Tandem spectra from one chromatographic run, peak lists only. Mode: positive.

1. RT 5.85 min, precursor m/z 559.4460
<8% | 365.1280
>33% | 59.0623	559.4507

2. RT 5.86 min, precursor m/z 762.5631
<8% | 185.0755	573.4892	577.5219	703.4999	704.5195
8-33% | 184.0726	704.5726
>33% | 621.4869	762.5554

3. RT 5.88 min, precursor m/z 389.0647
<8% | 134.9788	389.0669
8-33% | 116.9684	371.0558
>33% | 195.0365

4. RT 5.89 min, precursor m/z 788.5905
<8% | 603.5327
8-33% | 184.0741
>33% | 730.5389	788.5948

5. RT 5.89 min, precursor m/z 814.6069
8-33% | 184.0737	814.6027
>33% | 756.5498

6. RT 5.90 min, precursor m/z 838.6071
8-33% | 184.0735	838.6032
>33% | 780.5522

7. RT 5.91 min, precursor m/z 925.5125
<8% | 341.3047	341.3297	343.1888	627.5692	725.5734	730.5657	778.5350	779.5316	922.5719
8-33% | 184.0733	730.5334
>33% | 627.5322	731.5311	925.5027

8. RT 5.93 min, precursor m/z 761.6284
8-33% | 184.0742	761.6230
>33% | 703.5735

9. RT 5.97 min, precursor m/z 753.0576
<8% | 415.2420	542.5005	543.4921	619.4705	619.4937	704.5803
8-33% | 542.4836	726.5702	743.4600	753.0486
>33% | 184.0740	666.4819	703.5724	725.5522

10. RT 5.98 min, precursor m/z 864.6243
8-33% | 184.0737	864.6191
>33% | 806.5679

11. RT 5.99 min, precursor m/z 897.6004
8-33% | 184.0737	897.6015
>33% | 703.5729

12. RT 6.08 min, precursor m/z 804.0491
<8% | 619.4681	779.5375
8-33% | 146.9816	599.5035	744.4598	782.5682	783.5724	784.5756	804.0396
>33% | 184.0737	620.4706	621.4837	745.4749	745.5523

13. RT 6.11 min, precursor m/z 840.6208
8-33% | 184.0735	840.6187
>33% | 782.5662

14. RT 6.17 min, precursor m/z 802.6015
<8% | 597.4871
8-33% | 184.0730
>33% | 619.4696	743.4585	744.5519

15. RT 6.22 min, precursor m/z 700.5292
<8% | 120.0897	502.4975	549.4067	563.3827	682.4766
8-33% | 119.0866	264.2694	520.5074	682.5582
>33% | 683.4766

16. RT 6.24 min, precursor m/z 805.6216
<8% | 146.9828	185.0780	600.4990	621.4855	745.4902	769.4779	782.5666	783.5631	786.5933	787.6072
8-33% | 622.4869	746.4806
>33% | 184.0739	805.6159

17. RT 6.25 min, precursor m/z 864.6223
8-33% | 184.0746	864.6216
>33% | 806.5677

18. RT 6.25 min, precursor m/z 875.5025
<8% | 116.9676	477.3242	576.5081	681.4341	751.5724	829.5830	858.5876
8-33% | 184.0750	806.5688	815.5452	817.5975
>33% | 195.0368	875.5046

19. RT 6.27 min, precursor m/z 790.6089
<8% | 369.3524
8-33% | 184.0740
>33% | 732.5518

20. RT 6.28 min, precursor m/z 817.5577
<8% | 185.0760	623.5034	758.5626	804.5565	810.5876
8-33% | 645.4861	759.5669	769.4725	807.5729	808.5740	809.5771
>33% | 184.0729	806.5651

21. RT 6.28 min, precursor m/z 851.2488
8-33% | 184.0743	341.0131	355.0731	356.0690	371.0979	372.1058	430.0749	445.1090	446.1198	520.1133	793.5726	832.5977
>33% | 816.2068	851.2445

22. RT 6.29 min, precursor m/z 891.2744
8-33% | 184.0739	831.5154	891.2744
>33% | 832.5749	833.5858

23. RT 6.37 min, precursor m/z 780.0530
<8% | 185.0767	597.4850	721.4752
>33% | 184.0734	758.5671	759.5709	760.5734

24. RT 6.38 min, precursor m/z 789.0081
8-33% | 185.0810	478.3290	502.3249	526.3327	661.4228	730.6145	758.5587	761.4479	782.5565
>33% | 184.0734	759.5671	760.5764	783.5658	784.5813

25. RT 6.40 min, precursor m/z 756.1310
<8% | 125.0001	185.0767	733.5536	754.1066
>33% | 184.0738

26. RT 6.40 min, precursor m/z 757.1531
<8% | 125.0002	185.0764	754.5157	754.5355	755.5309
>33% | 184.0736

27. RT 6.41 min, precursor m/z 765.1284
<8% | 184.0730	313.2775	575.5034
8-33% | 579.5340	580.5399	758.5695
>33% | 623.5025	624.5059

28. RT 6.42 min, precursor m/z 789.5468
<8% | 184.0736	502.3262	526.3304	575.4927	575.5132	604.5407	661.4213	730.5043	758.5697	761.4318	772.5246	782.5743
8-33% | 478.3278
>33% | 789.5445

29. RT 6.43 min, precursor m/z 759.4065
<8% | 86.0983	184.9633	496.3377	497.3431	576.5036
8-33% | 125.0006	757.1363
>33% | 184.0737	185.0763

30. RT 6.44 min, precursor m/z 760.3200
<8% | 86.0976	125.0004	758.1350
8-33% | 186.0780
>33% | 184.0736	185.0766

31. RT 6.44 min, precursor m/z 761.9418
<8% | 124.9999	187.0810	759.1341
8-33% | 186.0781
>33% | 184.0738	185.0769

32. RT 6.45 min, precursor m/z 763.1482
<8% | 124.9982	188.0836	622.4978	758.5797	759.5829	760.5650
8-33% | 187.0808
>33% | 184.0737	185.0755	186.0786

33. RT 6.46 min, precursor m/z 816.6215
8-33% | 184.0739	816.6199
>33% | 758.5676

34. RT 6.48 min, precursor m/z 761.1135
<8% | 125.0007	758.5646
8-33% | 185.0774	186.0788
>33% | 184.0745

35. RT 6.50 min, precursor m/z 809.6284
<8% | 86.0983	125.0007	523.3583
8-33% | 806.9890
>33% | 184.0741	185.0770

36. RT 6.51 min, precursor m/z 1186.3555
8-33% | 184.0733	759.5676	780.5567	783.5768	804.5512	805.5575	832.5941
>33% | 758.5676	782.5683	784.5859	806.5707	808.5832	830.5713	1186.3530

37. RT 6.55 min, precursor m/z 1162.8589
<8% | 760.5780	780.5424	781.5634	806.5699
8-33% | 184.0735	782.5674	783.5680	785.5853	809.5871	1162.8485
>33% | 758.5665	759.5702	784.5849	808.5859

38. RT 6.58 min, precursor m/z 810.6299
<8% | 125.0006	807.9877
8-33% | 186.0785
>33% | 184.0740	185.0771

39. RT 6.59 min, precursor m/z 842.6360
8-33% | 184.0743	842.6370
>33% | 784.5839

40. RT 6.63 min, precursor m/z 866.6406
8-33% | 184.0739	866.6364
>33% | 808.5836

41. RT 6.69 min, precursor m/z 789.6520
<8% | 185.0761	186.0773	606.4894	729.4859	772.5762	784.5764
8-33% | 184.0737	730.4832
>33% | 731.6046

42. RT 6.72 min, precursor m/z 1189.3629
8-33% | 184.0730	766.5680	767.5717	786.5881	796.5854	798.5948	806.5688	807.5709	809.5886
>33% | 784.5814	785.5868	808.5854	810.5981	1189.3463

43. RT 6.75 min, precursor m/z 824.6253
8-33% | 184.0735
>33% | 766.5731

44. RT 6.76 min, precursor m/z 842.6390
8-33% | 184.0735	842.6339
>33% | 784.5820

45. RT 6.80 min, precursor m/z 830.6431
<8% | 647.4993	771.4899
8-33% | 184.0737
>33% | 772.5838

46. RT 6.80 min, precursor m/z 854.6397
<8% | 795.6050
8-33% | 184.0738	854.6373
>33% | 796.5904

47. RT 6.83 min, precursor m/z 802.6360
<8% | 760.5846
8-33% | 184.0749
>33% | 744.5861	802.6300

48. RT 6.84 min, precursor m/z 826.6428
8-33% | 184.0748	826.6365
>33% | 768.5887

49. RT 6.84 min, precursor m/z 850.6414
8-33% | 184.0751	850.6342
>33% | 792.5892

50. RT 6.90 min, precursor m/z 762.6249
<8% | 86.0984	125.0009
8-33% | 186.0788	760.1446
>33% | 184.0742	185.0772

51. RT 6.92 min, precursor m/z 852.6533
8-33% | 184.0741	852.6562
>33% | 794.6046

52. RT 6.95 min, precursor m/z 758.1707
<8% | 125.0000	185.0769
>33% | 184.0738

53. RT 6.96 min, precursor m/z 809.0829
<8% | 125.0007	185.0770	625.5229	626.5223	749.5082	760.5836	782.5640	786.6038	787.6037	789.6139	791.6386	809.0712
8-33% | 788.6088
>33% | 184.0739

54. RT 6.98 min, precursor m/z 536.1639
<8% | 149.0456	221.0843	223.0633	265.0177	297.0840
8-33% | 147.0649	299.0627	326.9666	341.0214	415.0363	519.1395
>33% | 281.0514	503.1077	536.1667

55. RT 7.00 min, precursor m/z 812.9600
<8% | 86.0980	125.0004	809.9978
8-33% | 186.0786
>33% | 184.0739	185.0771

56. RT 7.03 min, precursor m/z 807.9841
<8% | 185.0772	749.5059
8-33% | 788.6051
>33% | 184.0742	786.5996	787.6027

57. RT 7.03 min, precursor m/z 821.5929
<8% | 786.6039	788.6027	808.5759	809.5855	812.6130	813.6114	814.6128
8-33% | 185.0769	649.5172	773.5038	787.6086	811.6082
>33% | 184.0733	810.5929

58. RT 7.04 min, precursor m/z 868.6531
8-33% | 184.0736	868.6518
>33% | 810.5983

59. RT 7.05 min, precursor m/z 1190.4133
<8% | 783.5664	784.5788	788.6017
8-33% | 184.0733	259.1690	760.5811	787.6052	809.5863	811.6069	832.5847	1173.7460
>33% | 786.5994	808.5822	810.5966

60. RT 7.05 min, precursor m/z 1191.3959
<8% | 184.0726	760.5848	808.5821	809.5829	811.6031	1191.3816
8-33% | 787.6021
>33% | 786.5999	810.5990

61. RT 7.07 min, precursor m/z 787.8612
<8% | 86.0984	184.9636	524.3697	525.3747	604.5381
8-33% | 125.0008	785.0804
>33% | 184.0738	185.0764

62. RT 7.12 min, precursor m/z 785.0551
<8% | 124.9999	185.0760	760.5866	761.5869
8-33% | 782.5616	785.0643
>33% | 184.0736

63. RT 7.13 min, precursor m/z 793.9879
<8% | 610.5353	734.5339	758.5733	759.5665	761.5842	782.5645
8-33% | 652.5354	783.5718	784.5798	786.5963	787.6036
>33% | 184.0734	653.5436	760.5807

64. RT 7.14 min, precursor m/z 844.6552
8-33% | 184.0733	844.6494
>33% | 786.5966

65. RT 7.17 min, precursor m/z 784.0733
<8% | 125.0003	185.0774	762.5908	780.5545
>33% | 184.0741

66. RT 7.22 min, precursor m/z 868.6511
8-33% | 184.0739	868.6537
>33% | 810.6007

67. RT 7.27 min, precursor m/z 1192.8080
<8% | 534.5251	552.5330	786.6016	787.6091	812.6143	813.6212	897.5842	1101.6919	1175.7727
8-33% | 259.1693	1007.5894	1063.6483	1119.7125
>33% | 1192.7976

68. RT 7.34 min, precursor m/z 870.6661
8-33% | 184.0744	870.6686
>33% | 812.6146

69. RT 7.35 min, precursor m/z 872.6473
<8% | 185.0776
8-33% | 184.0741	813.6162
>33% | 814.6223	872.6571

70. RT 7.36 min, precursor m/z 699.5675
<8% | 58.8914	60.0653	123.1225	579.5208	579.5479	601.5163	632.7089
8-33% | 59.0630	337.2751	599.5021
>33% | 699.5620

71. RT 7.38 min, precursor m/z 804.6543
<8% | 663.5668
8-33% | 184.0737
>33% | 746.6038	804.6498

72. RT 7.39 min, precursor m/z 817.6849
<8% | 465.3446	758.5123	759.5646
>33% | 184.0732	759.6348	817.6733

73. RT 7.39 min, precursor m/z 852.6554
<8% | 792.5082
8-33% | 184.0728	852.6452
>33% | 794.6012

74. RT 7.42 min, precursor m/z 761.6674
<8% | 124.9983	186.0766	743.6327
8-33% | 185.0760
>33% | 184.0730

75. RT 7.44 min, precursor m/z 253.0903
<8% | 88.9381	114.9538	134.9781	152.9890
8-33% | 253.0902
>33% | 59.0635	116.9691	195.0370

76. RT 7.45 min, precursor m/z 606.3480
8-33% | 215.1435	216.1464	224.0550	271.2060	297.1252	298.1292	494.1924	550.2534
>33% | 223.0520	272.2090	279.1150	280.1181	335.1779	336.1811

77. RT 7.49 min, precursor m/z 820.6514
8-33% | 184.0743
>33% | 762.5981

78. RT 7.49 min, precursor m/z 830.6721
8-33% | 184.0742	830.6610
>33% | 772.6176

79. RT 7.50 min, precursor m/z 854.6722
8-33% | 184.0741	854.6647
>33% | 796.6178

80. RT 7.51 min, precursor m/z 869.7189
<8% | 810.6026
8-33% | 184.0739	869.7111
>33% | 811.6624

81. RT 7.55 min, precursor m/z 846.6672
8-33% | 184.0747	846.6624
>33% | 788.6131

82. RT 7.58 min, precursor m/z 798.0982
<8% | 125.0007	624.5607	627.5249	656.5688	748.5600	762.6011
8-33% | 185.0768	784.5820	785.6515	789.6172	790.6226	798.1064
>33% | 184.0738	788.6143

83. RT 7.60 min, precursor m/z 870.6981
<8% | 811.5648	811.6644
8-33% | 184.0738
>33% | 812.6186

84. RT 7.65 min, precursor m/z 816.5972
<8% | 186.0785	757.5140	810.5931	814.0207
8-33% | 185.0767
>33% | 184.0735	758.5642

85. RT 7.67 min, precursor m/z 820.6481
<8% | 761.5399
8-33% | 184.0735
>33% | 762.5997

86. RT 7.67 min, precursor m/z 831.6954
>33% | 184.0737	773.6492	831.6924

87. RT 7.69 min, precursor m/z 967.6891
8-33% | 184.0733	967.6859
>33% | 773.6497

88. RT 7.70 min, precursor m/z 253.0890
<8% | 88.9375	114.9535	134.9797	152.9907
8-33% | 253.0920
>33% | 59.0636	116.9689	195.0375

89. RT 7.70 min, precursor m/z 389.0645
<8% | 134.9789	389.0616
8-33% | 116.9686	371.0546
>33% | 195.0365

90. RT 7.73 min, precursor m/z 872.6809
8-33% | 184.0738
>33% | 814.6289	872.6700

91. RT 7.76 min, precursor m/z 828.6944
<8% | 282.2733	769.4652	770.6345	821.6375	822.6736
8-33% | 184.0731	630.6088	648.6226	768.5166	770.6007	810.6595	810.6949
>33% | 666.6379	828.6887

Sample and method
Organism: Homo sapiens
Clinical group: bipolar disorder (type I)
Material: fasted plasma
Method: positive mode QTOF
Dataset: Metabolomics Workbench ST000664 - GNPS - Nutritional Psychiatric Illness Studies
